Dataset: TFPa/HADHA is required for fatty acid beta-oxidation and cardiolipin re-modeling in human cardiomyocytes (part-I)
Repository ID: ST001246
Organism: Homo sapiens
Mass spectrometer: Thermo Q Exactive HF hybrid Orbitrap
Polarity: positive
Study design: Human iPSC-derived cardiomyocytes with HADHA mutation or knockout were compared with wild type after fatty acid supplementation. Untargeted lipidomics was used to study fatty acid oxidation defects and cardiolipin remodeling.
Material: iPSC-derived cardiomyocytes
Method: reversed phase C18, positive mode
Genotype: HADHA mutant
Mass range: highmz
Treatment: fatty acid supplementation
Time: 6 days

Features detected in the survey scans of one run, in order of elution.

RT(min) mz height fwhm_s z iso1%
6.51 1532.1386 4.8e4 3 1 125
6.51 1630.2148 4.7e4 1 - -
6.51 1934.9462 4.5e4 1 - -
6.51 1945.4657 4.3e4 2 - -
6.51 1253.9317 4.3e4 3 2 122
6.51 1949.9789 3.6e4 1 - -
6.51 1911.4424 3.5e4 1 - -
6.51 1283.4096 3.2e4 1 - -
6.52 1576.2292 1.9e5 3 2 185
6.52 1211.4420 1.8e5 4 2 139
6.52 1569.6859 9.7e4 4 1 67
6.52 1942.0069 9.1e4 3 - -
6.52 1240.4209 8.4e4 4 2 183
6.52 1201.4532 6.9e4 5 - -
6.52 1580.1661 6.8e4 3 2 118
6.52 1968.4834 5.3e4 2 - -
6.52 1525.1691 5.1e4 3 - -
6.52 1215.3926 4.9e4 2 - -
6.52 1204.4041 4.4e4 2 - -
6.52 1560.6981 3.6e4 3 - -
6.53 1565.7366 3.5e5 4 1 67
6.53 1550.1471 3.4e5 4 1 108
6.53 1617.7926 3.1e5 5 2 207
6.53 1599.2408 2.9e5 3 2 153
6.53 1587.7317 2.6e5 4 1 66
6.53 1621.7348 1.7e5 6 1 77
6.53 1807.3974 1.7e5 4 1 141
6.53 1270.9834 1.6e5 6 - -
6.53 1622.2311 1.6e5 2 - -
6.53 1982.5624 1.5e5 4 2 145
6.53 1572.1257 1.4e5 4 1 108
6.53 1379.8765 1.4e5 5 1 79
6.53 1563.7236 1.2e5 4 2 170
6.53 1200.9528 1.1e5 5 - -
6.53 1987.0155 1.0e5 2 1 90
6.53 1941.5049 9.7e4 3 1 65
6.53 1952.5127 9.7e4 5 - -
6.53 1235.9715 9.6e4 5 - -
6.53 1986.5210 9.4e4 2 1 102
6.53 1931.0148 9.4e4 3 - -
6.53 1962.9915 9.3e4 4 1 139
6.53 1953.0147 8.7e4 4 - -
6.53 1963.5051 8.1e4 3 2 159
6.53 1208.4325 7.9e4 5 2 151
6.53 1301.4704 7.7e4 6 - -
6.53 1510.1546 7.7e4 6 1 89
6.53 1661.2757 7.6e4 5 - -
6.53 1325.8689 7.6e4 3 - -
6.53 1584.2056 7.6e4 3 2 124
6.53 1579.7479 7.5e4 5 - -
6.53 1285.4988 6.3e4 3 - -
6.53 1931.5053 6.3e4 3 - -
6.53 1592.6901 6.1e4 2 - -
6.53 1934.4681 5.5e4 5 - -
6.53 1227.9126 5.1e4 2 - -
6.53 1277.9612 4.7e4 4 - -
6.53 1660.7538 4.5e4 4 - -
6.53 1626.6874 4.3e4 3 - -
6.53 1237.9126 4.1e4 5 1 97
6.53 1284.4955 4.1e4 4 - -
6.54 1637.8541 3.4e5 3 2 115
6.54 1271.9891 3.1e5 6 1 46
6.54 1596.8066 2.8e5 3 - -
6.54 1971.5783 1.6e5 3 2 145
6.54 1601.7513 1.5e5 4 - -
6.54 1645.2575 1.5e5 5 - -
6.54 1552.7316 1.4e5 4 1 88
6.54 1573.2537 1.3e5 3 - -
6.54 1996.5898 1.2e5 3 - -
6.54 1959.5758 1.1e5 3 1 67
6.54 1706.3085 1.1e5 6 - -
6.54 1357.8935 1.0e5 4 1 78
6.54 1273.4938 1.0e5 5 - -
6.54 1997.0842 9.2e4 4 1 99
6.54 1573.7237 9.1e4 4 1 133
6.54 1277.4604 9.0e4 3 - -
6.54 1975.0183 8.5e4 4 1 141
6.54 1239.4979 8.2e4 3 - -
6.54 1436.1384 7.9e4 6 1 75
6.54 1967.0347 7.5e4 2 1 66
6.54 1974.5402 7.4e4 3 1 131
6.54 1557.6793 7.3e4 3 2 171
6.54 1603.7769 6.9e4 4 - -
6.54 1999.5489 6.8e4 2 - -
6.54 1572.2662 6.3e4 4 - -
6.54 1955.0180 6.2e4 3 - -
6.54 1923.4710 6.2e4 3 - -
6.54 1537.1867 6.2e4 6 - -
6.54 1977.5133 6.1e4 4 - -
6.54 1640.1547 4.0e4 5 - -
6.55 1633.7571 1.8e5 5 1 109
6.55 1276.4907 1.1e5 2 - -
6.55 1959.0730 9.6e4 3 1 108
6.55 1553.2227 9.4e4 4 2 127
6.55 1251.4339 6.2e4 5 - -
6.55 1562.7110 4.3e4 6 - -
6.55 1591.2518 3.3e5 6 1 106
6.55 1609.2416 2.9e5 4 1 93
6.55 1596.1940 2.7e5 3 1 107
6.55 1620.2963 2.7e5 5 - -
6.55 1604.7823 2.4e5 4 2 144
6.55 1615.7913 2.2e5 4 2 112
6.55 1582.2686 2.2e5 4 - -
6.55 1993.0757 1.5e5 3 2 131
6.55 1627.5551 1.5e5 3 - -
6.55 1664.8252 1.5e5 4 2 175
6.55 1627.4769 1.4e5 2 - -
6.55 1597.7154 1.4e5 5 2 154
6.55 1647.2670 1.3e5 5 - -
6.55 1618.1717 1.2e5 4 1 100
6.55 1645.7539 1.2e5 4 1 69
6.55 1263.4875 1.1e5 4 - -
6.55 1781.3783 1.0e5 5 1 100
6.55 1554.1714 9.7e4 4 1 137
6.55 1985.5758 9.6e4 4 - -
6.55 1627.6078 9.5e4 3 - -
6.55 1986.0712 9.3e4 5 - -
6.55 1980.5732 8.8e4 3 2 124
6.55 1579.2493 8.7e4 2 - -
6.55 1991.5491 8.4e4 4 1 155
6.55 1989.1027 8.2e4 3 1 99
6.55 1284.9988 8.0e4 5 - -
6.55 1585.7216 7.7e4 5 - -
6.55 1231.9470 7.6e4 4 2 192
6.55 1677.3160 7.3e4 3 2 165
6.55 1953.5238 6.8e4 4 1 111
6.55 1247.9783 6.1e4 5 - -
6.55 1963.0186 5.5e4 4 - -
6.55 1939.4994 5.4e4 5 1 88
6.55 1980.0408 5.3e4 3 - -
6.55 1674.2790 5.2e4 3 - -
6.55 1967.5290 5.0e4 2 - -
6.56 1624.8530 3.5e5 3 2 265
6.56 1271.4880 3.4e5 6 1 69
6.56 1627.7851 3.1e5 3 1 158
6.56 1622.8354 2.9e5 3 - -
6.56 1246.4640 2.5e5 5 1 45
6.56 1561.2000 2.3e5 6 1 94
6.56 1257.9774 2.2e5 4 - -
6.56 1651.8031 2.1e5 4 2 215
6.56 1592.7781 2.0e5 4 2 174
6.56 1586.7413 2.0e5 4 - -
6.56 1598.7319 1.7e5 5 - -
6.56 1631.3281 1.6e5 3 - -
6.56 1626.7747 1.5e5 4 - -
6.56 1707.3093 1.4e5 5 - -
6.56 1643.2928 1.2e5 4 - -
6.56 1221.4557 1.2e5 3 2 95
6.56 1679.3257 1.2e5 4 - -
6.56 1970.0618 1.2e5 3 1 106
6.56 1658.2544 1.2e5 5 1 75
6.56 1620.7777 1.2e5 3 2 170
6.56 1602.7659 1.1e5 4 - -
6.56 1591.7626 9.9e4 4 - -
6.56 1580.7807 9.5e4 3 2 148
6.56 1632.7502 9.0e4 2 - -
6.56 1679.8302 7.5e4 4 - -
6.56 1493.2317 7.4e4 2 1 88
6.56 1226.4910 7.3e4 3 2 79
6.56 1660.7766 7.0e4 4 - -
6.56 1999.6000 7.0e4 3 - -
6.56 1239.9976 6.8e4 3 - -
6.56 1680.7784 6.8e4 4 1 143
6.56 1538.1931 6.8e4 6 - -
6.56 1656.7514 6.7e4 5 - -
6.56 1691.3143 6.6e4 3 - -
6.56 1643.7571 6.4e4 4 2 183
6.56 1969.0614 6.1e4 3 - -
6.56 1263.9400 5.9e4 4 - -
6.56 1269.9765 5.8e4 4 - -
6.56 1299.9624 5.7e4 5 - -
6.56 1238.4132 5.2e4 6 - -
6.56 1919.4936 5.0e4 3 - -
6.56 1267.9681 5.0e4 3 2 190
6.56 1670.7683 4.8e4 3 - -
6.56 1250.4846 4.4e4 4 - -
6.57 1609.8091 1.2e5 3 - -
6.57 1233.9574 8.6e4 4 2 186
6.57 1646.2680 7.6e4 3 - -
6.57 1667.7640 5.8e4 4 2 190
6.57 1516.2188 3.9e4 4 - -
6.58 1638.7718 1.6e5 3 2 278
6.58 1611.8340 7.1e4 3 1 147
6.58 1625.7525 5.7e4 2 - -
6.58 1254.9618 4.4e4 3 2 201
6.58 1258.4796 3.5e5 4 2 106
6.58 1215.9903 3.5e5 3 2 146
6.58 1630.3310 2.8e5 1 - -
6.58 1604.3202 2.5e5 2 - -
6.58 1246.9671 1.7e5 5 - -
6.58 1708.3099 1.6e5 5 - -
6.58 1680.2908 1.3e5 4 1 156
6.58 1233.4507 1.2e5 5 - -
6.58 1636.2267 1.1e5 1 1 53
6.58 1261.9265 9.2e4 3 2 92
6.58 1300.4677 7.2e4 6 2 145
6.58 1655.7514 7.2e4 5 - -
6.58 1242.4391 6.3e4 2 - -
6.58 1694.7959 6.2e4 4 2 127
6.58 1689.2491 5.4e4 2 - -
